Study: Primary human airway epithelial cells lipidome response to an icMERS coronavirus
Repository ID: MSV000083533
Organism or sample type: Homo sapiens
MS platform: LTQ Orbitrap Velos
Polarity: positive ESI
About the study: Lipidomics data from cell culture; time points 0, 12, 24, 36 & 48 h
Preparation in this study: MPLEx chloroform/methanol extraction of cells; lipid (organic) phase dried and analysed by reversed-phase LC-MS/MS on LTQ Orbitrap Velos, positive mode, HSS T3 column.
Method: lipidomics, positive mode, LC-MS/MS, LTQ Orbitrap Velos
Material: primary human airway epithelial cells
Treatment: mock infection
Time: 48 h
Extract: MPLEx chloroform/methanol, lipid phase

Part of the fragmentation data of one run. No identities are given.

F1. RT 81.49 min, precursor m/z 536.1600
mz[281.0770]=25 | mz[476.0550]=5 | mz[476.9424]=4 | mz[503.1573]=39 | mz[517.5045]=4 | mz[519.1452]=100 | mz[519.9980]=2

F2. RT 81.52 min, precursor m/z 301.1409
mz[171.0713]=17 | mz[197.1197]=16 | mz[198.1856]=10 | mz[199.1418]=8 | mz[201.1028]=16 | mz[213.1418]=17 | mz[213.8097]=11 | mz[215.2028]=11 | mz[216.2512]=8 | mz[227.0919]=26 | mz[241.2933]=32 | mz[242.1051]=12 | mz[243.2599]=7 | mz[244.0646]=9 | mz[245.1931]=33 | mz[256.1070]=31 | mz[257.1975]=9 | mz[258.0958]=5 | mz[259.1144]=11 | mz[259.7876]=13 | mz[272.1182]=8 | mz[283.2521]=100

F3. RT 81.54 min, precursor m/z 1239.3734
mz[365.9433]=6 | mz[706.9149]=12 | mz[735.4731]=12 | mz[769.7186]=6 | mz[774.7040]=9 | mz[999.6666]=5 | mz[1009.9135]=5 | mz[1016.2472]=6 | mz[1064.9933]=5 | mz[1104.2340]=9 | mz[1119.3245]=5 | mz[1135.2350]=14 | mz[1152.3976]=10 | mz[1162.2900]=11 | mz[1179.1760]=9 | mz[1182.3440]=6 | mz[1192.6573]=6 | mz[1204.5040]=5 | mz[1210.5719]=17 | mz[1221.5621]=27 | mz[1222.2375]=8 | mz[1239.3812]=100

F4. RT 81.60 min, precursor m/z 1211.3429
mz[544.5977]=6 | mz[747.3838]=8 | mz[791.7817]=6 | mz[803.1040]=6 | mz[830.9559]=7 | mz[847.4714]=8 | mz[856.3218]=11 | mz[877.9690]=6 | mz[1036.9164]=5 | mz[1053.0880]=7 | mz[1108.3428]=8 | mz[1111.2354]=6 | mz[1126.7000]=9 | mz[1159.4172]=5 | mz[1165.1803]=22 | mz[1167.9741]=11 | mz[1177.5646]=13 | mz[1181.2341]=18 | mz[1191.4784]=10 | mz[1193.4989]=100 | mz[1194.5493]=34 | mz[1202.3181]=34

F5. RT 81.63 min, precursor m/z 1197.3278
mz[593.6675]=58 | mz[648.5281]=38 | mz[699.4418]=25 | mz[758.5284]=46 | mz[834.7075]=41 | mz[857.3809]=24 | mz[864.1584]=38 | mz[878.0300]=42 | mz[891.9707]=30 | mz[983.9877]=27 | mz[990.0575]=53 | mz[1052.8889]=74 | mz[1080.1586]=32 | mz[1093.8899]=29 | mz[1109.0593]=25 | mz[1137.3292]=50 | mz[1137.9796]=67 | mz[1150.2028]=33 | mz[1161.3002]=49 | mz[1162.1536]=100 | mz[1179.0721]=60 | mz[1180.3738]=89

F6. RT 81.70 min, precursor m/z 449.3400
mz[99.1218]=17 | mz[141.1214]=48 | mz[142.1566]=36 | mz[143.0992]=12 | mz[288.9899]=16 | mz[290.2311]=60 | mz[291.2401]=26 | mz[305.2699]=6 | mz[308.2427]=9 | mz[309.3175]=14 | mz[361.4057]=9 | mz[375.1438]=6 | mz[376.3900]=5 | mz[386.7251]=6 | mz[389.3008]=41 | mz[391.2776]=12 | mz[403.4265]=5 | mz[406.0294]=7 | mz[407.3933]=8 | mz[413.4944]=14 | mz[431.3368]=100 | mz[432.2621]=20

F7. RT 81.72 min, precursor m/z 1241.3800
mz[320.1480]=12 | mz[591.6022]=14 | mz[592.5677]=9 | mz[807.6296]=7 | mz[815.8854]=9 | mz[816.8975]=28 | mz[838.9158]=11 | mz[850.0187]=7 | mz[907.6454]=7 | mz[1039.2991]=15 | mz[1087.1953]=7 | mz[1108.0299]=10 | mz[1109.2384]=12 | mz[1122.2148]=7 | mz[1125.9027]=11 | mz[1157.1327]=6 | mz[1160.3051]=15 | mz[1168.2500]=15 | mz[1177.3229]=6 | mz[1190.2776]=13 | mz[1210.9961]=18 | mz[1223.6812]=100

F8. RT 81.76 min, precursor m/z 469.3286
mz[329.1832]=100 | mz[330.2247]=10 | mz[337.2556]=8 | mz[380.3612]=5 | mz[381.2997]=8 | mz[384.2073]=11 | mz[385.2311]=20 | mz[391.3138]=9 | mz[406.2991]=9 | mz[407.3957]=6 | mz[409.1913]=80 | mz[410.2887]=17 | mz[411.2147]=24 | mz[412.3131]=7 | mz[425.3727]=7 | mz[427.2989]=14 | mz[433.4216]=11 | mz[439.4445]=5 | mz[450.4921]=21 | mz[451.3639]=82 | mz[452.4132]=57 | mz[461.0615]=7

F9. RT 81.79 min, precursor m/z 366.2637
mz[211.1381]=8 | mz[223.1831]=8 | mz[238.2791]=7 | mz[250.2145]=6 | mz[264.2303]=8 | mz[278.2618]=8 | mz[281.0413]=10 | mz[284.2605]=6 | mz[296.1602]=9 | mz[306.1853]=45 | mz[307.1377]=13 | mz[308.1998]=16 | mz[309.2142]=7 | mz[320.3480]=11 | mz[322.2087]=17 | mz[323.1653]=11 | mz[324.1548]=18 | mz[330.2575]=9 | mz[331.2112]=10 | mz[336.2661]=7 | mz[348.2383]=100 | mz[349.2115]=27

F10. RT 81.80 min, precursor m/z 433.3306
mz[98.9841]=100 | mz[109.1015]=3 | mz[149.0229]=5 | mz[208.9526]=17 | mz[210.9498]=20 | mz[212.9470]=2

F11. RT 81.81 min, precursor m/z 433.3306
mz[127.0577]=35 | mz[141.0321]=40 | mz[149.0397]=9 | mz[209.0453]=7 | mz[210.9097]=10 | mz[275.1253]=67 | mz[289.0669]=55 | mz[293.1030]=15 | mz[307.2402]=7 | mz[318.9321]=12 | mz[320.9601]=100 | mz[321.9061]=8 | mz[322.9017]=92 | mz[323.8992]=6 | mz[345.2386]=6 | mz[359.1877]=6 | mz[373.1696]=23 | mz[375.2534]=9 | mz[391.2160]=5 | mz[397.3194]=7 | mz[415.3112]=61 | mz[416.4034]=35

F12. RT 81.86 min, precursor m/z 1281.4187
mz[694.6511]=68 | mz[715.9075]=26 | mz[768.6903]=21 | mz[858.0297]=36 | mz[929.7476]=27 | mz[962.2960]=50 | mz[1028.1315]=38 | mz[1150.3279]=42 | mz[1164.1104]=28 | mz[1178.1907]=20 | mz[1208.1449]=38 | mz[1218.4639]=23 | mz[1220.8671]=66 | mz[1222.2313]=21 | mz[1224.1647]=43 | mz[1235.8031]=30 | mz[1238.7897]=31 | mz[1245.5051]=74 | mz[1254.2159]=37 | mz[1263.3192]=100 | mz[1264.6510]=82 | mz[1266.6852]=32

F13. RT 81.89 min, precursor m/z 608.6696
mz[296.3421]=19 | mz[352.4257]=26 | mz[353.3728]=6 | mz[552.3746]=9 | mz[590.7676]=100 | mz[591.7661]=53

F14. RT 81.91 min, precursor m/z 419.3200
mz[117.0698]=15 | mz[149.0231]=23 | mz[335.8291]=2 | mz[359.8387]=4 | mz[360.8382]=100 | mz[378.8489]=3 | mz[419.3231]=6

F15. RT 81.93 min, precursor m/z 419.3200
mz[71.0918]=6 | mz[117.0935]=5 | mz[127.1039]=51 | mz[149.0231]=21 | mz[167.0894]=5 | mz[221.2394]=6 | mz[275.1121]=100 | mz[289.1738]=5 | mz[293.2596]=32 | mz[297.1786]=16 | mz[343.2186]=4 | mz[345.3299]=4 | mz[359.0907]=20 | mz[360.3625]=6 | mz[361.2834]=8 | mz[362.9255]=4 | mz[375.2316]=9 | mz[377.1304]=7 | mz[378.1617]=6 | mz[383.3336]=8 | mz[401.3422]=43 | mz[402.3571]=15

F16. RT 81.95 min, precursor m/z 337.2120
mz[179.0819]=7 | mz[182.1862]=8 | mz[223.1938]=10 | mz[225.1385]=5 | mz[237.2345]=12 | mz[238.2267]=4 | mz[239.2532]=4 | mz[245.1893]=4 | mz[247.1571]=4 | mz[249.2632]=14 | mz[253.0946]=5 | mz[263.1965]=7 | mz[277.1659]=29 | mz[278.1836]=8 | mz[279.1346]=11 | mz[281.2908]=5 | mz[291.2513]=9 | mz[293.2031]=17 | mz[295.1964]=20 | mz[301.2529]=9 | mz[319.2493]=100 | mz[320.2823]=10

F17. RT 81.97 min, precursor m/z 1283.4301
mz[723.9215]=5 | mz[761.4257]=8 | mz[788.8496]=4 | mz[979.2665]=6 | mz[1024.0529]=4 | mz[1028.1959]=7 | mz[1030.9534]=5 | mz[1096.0342]=7 | mz[1125.3834]=4 | mz[1157.1527]=3 | mz[1168.2235]=4 | mz[1177.2217]=4 | mz[1183.8745]=11 | mz[1201.9644]=5 | mz[1222.2360]=10 | mz[1223.2080]=10 | mz[1250.9536]=8 | mz[1254.8109]=6 | mz[1262.5490]=4 | mz[1265.6033]=12 | mz[1266.5245]=8 | mz[1283.4192]=100

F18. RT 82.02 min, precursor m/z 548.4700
mz[145.9030]=66 | mz[155.0856]=69 | mz[163.9723]=67 | mz[201.7868]=64 | mz[202.9141]=60 | mz[297.8860]=64 | mz[307.2563]=62 | mz[333.2046]=65 | mz[342.1696]=71 | mz[455.8350]=65 | mz[474.8731]=100 | mz[488.6680]=80 | mz[503.6627]=64 | mz[530.4967]=71

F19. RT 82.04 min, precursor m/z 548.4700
mz[305.2625]=7 | mz[306.1956]=10 | mz[418.0071]=7 | mz[420.1984]=7 | mz[461.7935]=11 | mz[462.5526]=8 | mz[463.5246]=18 | mz[471.3763]=8 | mz[474.3377]=11 | mz[475.4011]=59 | mz[488.2538]=45 | mz[489.3306]=23 | mz[490.3510]=14 | mz[495.3998]=8 | mz[504.2115]=10 | mz[505.3047]=18 | mz[512.7523]=10 | mz[513.4355]=7 | mz[529.6957]=8 | mz[530.5825]=100 | mz[531.4596]=89 | mz[532.5750]=11

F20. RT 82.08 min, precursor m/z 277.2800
mz[132.1516]=38 | mz[146.1223]=100 | mz[203.1066]=2 | mz[217.0845]=3 | mz[221.1988]=2 | mz[235.1556]=4 | mz[259.1474]=12 | mz[260.1231]=2

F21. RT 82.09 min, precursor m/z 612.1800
mz[149.0445]=14 | mz[167.0551]=4 | mz[221.0838]=19 | mz[222.0840]=6 | mz[223.0805]=9 | mz[239.0942]=16 | mz[241.0908]=6 | mz[281.0507]=7 | mz[283.0471]=6 | mz[285.0084]=11 | mz[287.0057]=8 | mz[299.0613]=12 | mz[300.0612]=5 | mz[301.0587]=12 | mz[355.0692]=60 | mz[356.0695]=38 | mz[357.0666]=100 | mz[357.1454]=4 | mz[402.9806]=7 | mz[417.0336]=14 | mz[420.9929]=6 | mz[491.0540]=6

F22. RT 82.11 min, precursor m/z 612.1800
mz[221.0660]=5 | mz[222.0926]=3 | mz[267.0330]=2 | mz[269.0519]=2 | mz[281.0724]=3 | mz[283.0236]=6 | mz[355.0653]=57 | mz[356.0847]=34 | mz[357.0532]=100 | mz[357.9892]=3 | mz[371.1654]=3 | mz[372.2001]=3 | mz[373.1448]=8 | mz[417.1538]=3 | mz[527.2826]=3 | mz[551.7631]=4 | mz[552.5881]=3 | mz[576.5443]=2 | mz[578.9694]=10 | mz[593.5580]=9 | mz[594.6077]=10 | mz[595.5336]=12

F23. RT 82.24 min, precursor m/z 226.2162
mz[86.0772]=28 | mz[123.1286]=3 | mz[141.0254]=7 | mz[150.1078]=20 | mz[154.0535]=2 | mz[155.1435]=3 | mz[165.1193]=3 | mz[166.0886]=61 | mz[167.1164]=100 | mz[169.1715]=5 | mz[182.1367]=2 | mz[184.1366]=6 | mz[184.9889]=3 | mz[208.0934]=18 | mz[209.1295]=13

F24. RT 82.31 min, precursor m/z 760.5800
mz[184.0304]=100 | mz[281.0788]=16 | mz[281.9709]=7 | mz[283.0072]=15 | mz[343.0706]=3 | mz[355.2904]=3 | mz[357.1575]=3 | mz[429.1976]=4 | mz[431.0395]=5 | mz[503.2086]=7 | mz[504.2270]=8 | mz[505.2086]=23 | mz[506.0930]=3 | mz[547.4069]=8 | mz[672.3054]=3 | mz[676.1038]=3 | mz[699.7250]=3 | mz[701.7893]=4 | mz[718.8809]=3 | mz[741.9662]=3 | mz[742.7660]=20 | mz[743.7484]=21

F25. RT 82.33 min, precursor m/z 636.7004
mz[324.3288]=19 | mz[352.3781]=14 | mz[576.5630]=9 | mz[577.6920]=4 | mz[578.6989]=3 | mz[581.3754]=10 | mz[618.7639]=100 | mz[619.6918]=57

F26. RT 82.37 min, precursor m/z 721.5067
mz[295.2213]=11 | mz[391.1932]=11 | mz[469.2693]=19 | mz[483.3964]=10 | mz[533.3253]=21 | mz[595.3987]=68 | mz[623.6124]=10 | mz[633.4625]=20 | mz[636.2637]=34 | mz[637.2842]=16 | mz[647.6064]=15 | mz[661.1653]=66 | mz[662.4625]=33 | mz[663.4989]=19 | mz[675.6145]=13 | mz[677.5996]=16 | mz[679.6693]=12 | mz[685.8119]=18 | mz[702.8127]=41 | mz[703.7872]=100 | mz[704.5836]=29 | mz[705.5969]=31

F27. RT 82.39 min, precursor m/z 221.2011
mz[72.0997]=7 | mz[95.1192]=2 | mz[105.0831]=2 | mz[109.0523]=3 | mz[119.1456]=5 | mz[123.1339]=7 | mz[135.1512]=5 | mz[137.1098]=8 | mz[149.0454]=3 | mz[160.9950]=31 | mz[162.0259]=3 | mz[165.1730]=20 | mz[174.1258]=3 | mz[175.2021]=13 | mz[177.1861]=15 | mz[179.1299]=19 | mz[180.1273]=8 | mz[185.0352]=5 | mz[191.1025]=2 | mz[193.1844]=23 | mz[203.0913]=100 | mz[204.0789]=25

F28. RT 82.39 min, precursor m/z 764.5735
mz[102.1275]=100 | mz[151.9587]=7 | mz[167.1725]=6 | mz[184.0729]=17 | mz[260.7643]=6 | mz[298.7477]=6 | mz[322.8298]=6 | mz[362.0976]=5 | mz[412.4669]=5 | mz[527.3237]=6 | mz[567.0137]=6

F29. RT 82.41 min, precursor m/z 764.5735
mz[498.4682]=13 | mz[508.3753]=12 | mz[549.4923]=13 | mz[623.6672]=15 | mz[627.7191]=16 | mz[632.5918]=15 | mz[659.9634]=16 | mz[677.4075]=11 | mz[679.4915]=43 | mz[692.3884]=11 | mz[702.7164]=12 | mz[704.4087]=38 | mz[705.2606]=23 | mz[706.1040]=12 | mz[706.7708]=21 | mz[721.5830]=17 | mz[722.6040]=15 | mz[734.0798]=19 | mz[746.6508]=100 | mz[747.6705]=32 | mz[748.6499]=11 | mz[756.5533]=13

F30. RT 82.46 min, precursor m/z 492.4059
mz[390.3629]=5 | mz[403.4544]=5 | mz[405.1715]=6 | mz[407.3685]=6 | mz[419.3390]=6 | mz[429.2512]=7 | mz[430.5111]=5 | mz[431.4937]=6 | mz[432.3782]=17 | mz[433.7610]=16 | mz[434.4197]=16 | mz[435.1367]=9 | mz[446.1379]=5 | mz[447.3864]=100 | mz[448.2404]=8 | mz[450.3531]=5 | mz[456.2570]=13 | mz[457.4230]=5 | mz[473.6955]=6 | mz[474.4466]=46 | mz[475.4581]=32 | mz[483.7855]=10
